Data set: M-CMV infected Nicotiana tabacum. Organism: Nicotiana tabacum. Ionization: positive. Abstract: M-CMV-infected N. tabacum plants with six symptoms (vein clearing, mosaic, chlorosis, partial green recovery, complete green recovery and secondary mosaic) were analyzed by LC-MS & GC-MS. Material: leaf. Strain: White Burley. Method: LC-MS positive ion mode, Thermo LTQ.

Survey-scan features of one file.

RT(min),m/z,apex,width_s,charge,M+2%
1.68,461.0,1.7e4,2,-,-
1.68,484.1,1.7e4,2,-,-
1.68,156.2,1.3e4,2,-,-
1.68,273.2,1.2e4,5,-,-
1.68,320.1,3.4e4,2,-,-
1.68,250.2,2.4e4,3,-,-
1.68,340.1,1.8e4,2,1,-
1.68,390.1,1.6e4,2,-,-
1.68,381.2,1.5e4,2,-,-
1.68,237.2,1.2e4,5,-,-
1.68,302.4,1.1e4,3,-,-
1.68,483.5,1.1e4,4,-,-
1.69,251.3,1.7e4,2,-,-
1.69,100.1,1.6e4,2,-,-
1.70,366.1,5.9e4,5,-,-
1.70,307.1,3.1e4,1,-,-
1.70,328.1,2.7e4,2,1,-
1.70,230.1,2.0e4,2,-,-
1.70,326.3,2.8e4,1,1,-
1.70,234.1,1.9e4,5,-,-
1.70,148.1,1.9e4,21,-,-
1.70,284.2,1.6e4,2,-,-
1.71,168.1,5.6e4,2,-,-
1.71,238.2,4.3e4,1,-,-
1.71,177.1,1.9e4,2,-,-
1.72,403.8,1.6e4,1,-,-
1.72,317.3,1.2e4,4,-,-
1.73,807.6,1.1e4,3,1,-
1.73,259.2,1.0e4,6,-,-
1.73,358.2,3.3e4,2,1,-
1.73,200.1,2.2e4,6,-,-
1.73,538.4,1.2e4,2,1,-
1.74,243.2,4.7e4,2,-,-
1.74,403.5,3.4e4,3,-,-
1.74,443.4,2.2e4,2,-,-
1.74,485.5,2.2e4,2,1,-
1.74,134.1,1.9e4,7,-,-
1.74,406.5,1.9e4,2,-,-
1.74,400.3,1.5e4,2,-,-
1.75,282.2,4.1e4,3,1,-
1.75,383.4,2.1e4,3,1,-
1.75,281.2,2.0e4,2,-,-
1.75,215.2,1.2e4,8,-,-
1.75,392.1,2.5e4,2,-,-
1.76,287.1,2.1e4,5,-,-
1.76,321.3,1.2e4,2,-,-
1.77,275.2,3.3e4,2,1,-
1.77,262.1,2.2e4,2,-,-
1.77,103.1,1.5e4,14,-,-
1.77,128.1,1.4e4,2,-,-
1.77,340.2,1.2e4,2,-,-
1.77,306.2,1.0e4,6,-,-
1.78,114.0,1.7e4,8,-,-
1.78,181.1,3.7e4,25,-,-
1.78,395.2,1.5e4,4,-,-
1.78,465.5,1.4e4,5,1,-
1.78,101.0,1.2e4,13,-,-
1.79,184.1,4.1e4,2,-,-
1.79,318.1,2.7e4,2,-,-
1.79,236.3,1.7e4,4,-,-
1.79,406.4,1.6e4,3,-,-
1.81,190.2,3.5e4,2,-,-
1.81,307.2,3.2e4,3,-,-
1.81,492.1,2.7e4,2,1,21
1.81,237.1,2.7e4,3,-,-
1.81,319.1,2.2e4,2,-,-
1.81,320.2,1.3e4,2,-,-
1.81,309.1,1.1e4,6,-,-
1.82,335.3,1.4e4,2,-,-
1.83,144.2,2.6e4,2,-,-
1.83,286.3,1.7e4,6,-,-
1.83,645.6,1.7e4,3,1,-
1.83,821.7,1.2e4,3,-,-
1.83,310.2,1.1e4,9,-,-
1.83,177.1,1.9e4,2,-,-
1.83,115.1,1.5e4,13,-,-
1.84,278.5,3.0e4,4,-,-
1.84,201.0,2.4e4,3,-,-
1.84,219.2,1.3e4,3,-,-
1.84,464.3,1.2e4,2,-,-
1.85,374.2,2.5e4,1,-,-
1.85,187.1,1.6e4,12,-,-
1.85,202.1,1.4e4,14,-,-
1.85,536.4,1.1e4,2,-,-
1.86,185.1,5.9e4,2,-,-
1.86,322.3,5.8e4,2,1,-
1.86,199.0,2.9e4,21,-,-
1.86,282.2,5.2e4,2,-,-
1.86,180.1,3.7e4,13,-,-
1.86,85.0,1.8e4,13,-,-
1.86,301.3,1.3e4,8,-,-
1.87,364.2,1.8e4,3,-,-
1.87,789.7,1.7e4,2,-,-
1.87,98.9,1.1e4,14,-,-
1.88,303.3,5.5e4,2,-,-
1.88,485.6,5.3e4,2,1,11
1.88,304.1,5.0e4,14,-,-
1.88,521.3,3.7e4,2,1,-
1.88,298.2,2.2e4,2,-,-
1.88,382.2,1.9e4,2,-,-
1.88,248.1,1.6e4,3,-,-
1.88,313.2,1.4e4,2,-,-
1.88,257.2,1.3e4,3,-,-
1.88,523.3,1.1e4,1,1,-
1.88,319.2,1.0e4,4,-,-
1.88,454.2,2.2e4,1,1,-
1.88,305.2,2.1e4,3,-,-
1.88,745.3,1.7e4,2,-,-
1.88,258.1,1.5e4,2,-,-
1.88,289.2,1.4e4,3,-,-
1.88,446.3,1.4e4,3,-,-
1.89,195.2,5.9e4,2,-,-
1.89,194.1,3.7e4,2,-,-
1.89,452.0,3.6e4,3,1,-
1.89,450.1,1.9e4,2,-,-
1.89,274.2,1.6e4,1,-,-
1.89,370.2,1.5e4,3,-,-
1.89,440.3,1.3e4,2,-,-
1.89,193.2,1.3e4,2,-,-
1.89,564.1,1.2e4,2,-,-
1.89,369.3,1.1e4,5,-,-
1.90,400.3,2.4e4,1,-,-
1.90,342.2,1.6e4,3,-,-
1.90,87.2,1.3e4,6,-,-
1.90,339.1,5.6e4,1,1,14
1.90,338.1,4.5e4,1,-,-
1.90,336.2,3.9e4,1,-,-
1.90,444.2,3.5e4,2,-,-
1.90,337.1,3.3e4,1,-,-
1.90,427.2,1.7e4,3,-,-
1.90,248.5,1.4e4,3,-,-
1.90,443.4,1.3e4,2,-,-
1.90,296.2,1.1e4,5,-,-
1.90,262.2,1.0e4,3,-,-
1.91,297.1,3.1e4,3,-,-
1.91,430.1,3.0e4,2,1,25
1.91,82.8,3.0e4,6,-,-
1.91,238.9,2.2e4,1,-,-
1.91,120.1,2.1e4,2,-,-
1.91,247.1,2.0e4,3,-,-
1.91,445.0,1.8e4,2,-,-
1.91,250.1,1.7e4,3,-,-
1.91,419.8,1.6e4,3,-,-
1.91,353.2,1.6e4,2,-,-
1.91,226.2,1.3e4,2,-,-
1.91,594.6,1.2e4,1,-,-
1.91,550.1,1.1e4,2,1,-
1.91,585.2,2.1e4,1,-,-
1.91,534.4,2.0e4,2,-,-
1.91,552.1,1.9e4,2,-,-
1.91,515.3,1.7e4,2,1,-
1.91,311.2,1.1e4,3,-,-
1.92,225.2,2.8e4,3,-,-
1.94,219.1,2.0e4,2,-,-
1.94,298.2,1.8e4,2,-,-
1.94,153.8,4.8e4,2,-,-
1.94,374.1,3.0e4,3,1,20
1.94,242.2,2.2e4,3,-,-
1.94,659.7,2.0e4,4,-,-
1.95,221.0,3.6e4,2,-,-
1.95,162.3,3.1e4,4,-,-
1.95,408.0,1.1e4,2,-,-
1.96,194.8,5.1e4,3,-,-
1.96,272.0,1.5e4,2,-,-
1.96,319.3,2.6e4,2,-,-
1.96,324.1,2.5e4,3,-,-
1.96,512.1,2.0e4,3,-,-
1.96,282.2,1.4e4,2,-,-
1.96,388.2,1.4e4,3,-,-
1.96,464.2,1.3e4,4,-,-
1.96,311.2,1.0e4,3,-,-
1.97,361.2,1.1e4,3,-,-
1.97,408.2,1.0e4,3,-,-
1.98,284.2,4.1e4,5,1,-
1.98,206.0,3.6e4,9,-,-
1.98,257.1,1.9e4,2,-,-
1.98,385.1,1.5e4,3,-,-
1.98,228.1,1.3e4,7,-,-
1.99,309.1,1.1e4,11,-,-
1.99,627.6,2.7e4,2,1,13
1.99,190.1,1.7e4,8,-,-
1.99,380.1,1.1e4,2,-,-
2.01,334.1,3.1e4,2,-,-
2.01,307.2,1.1e4,3,-,-
2.02,353.2,2.4e4,2,1,-
2.02,469.3,1.1e4,2,1,-
2.03,449.2,2.8e4,2,1,-
2.03,189.1,1.9e4,4,-,-
2.03,212.0,5.9e4,2,-,-
2.03,182.1,3.3e4,9,-,-
2.03,178.1,2.4e4,6,-,-
2.03,306.1,2.0e4,2,-,-
2.03,248.2,1.9e4,2,-,-
2.03,409.4,1.5e4,4,-,-
2.03,233.2,1.4e4,3,-,-
2.03,465.5,1.1e4,3,1,-
2.04,175.1,1.3e4,3,-,-
2.06,268.2,2.6e4,2,1,-
2.06,346.3,1.3e4,2,-,-
2.06,193.2,1.2e4,6,-,-
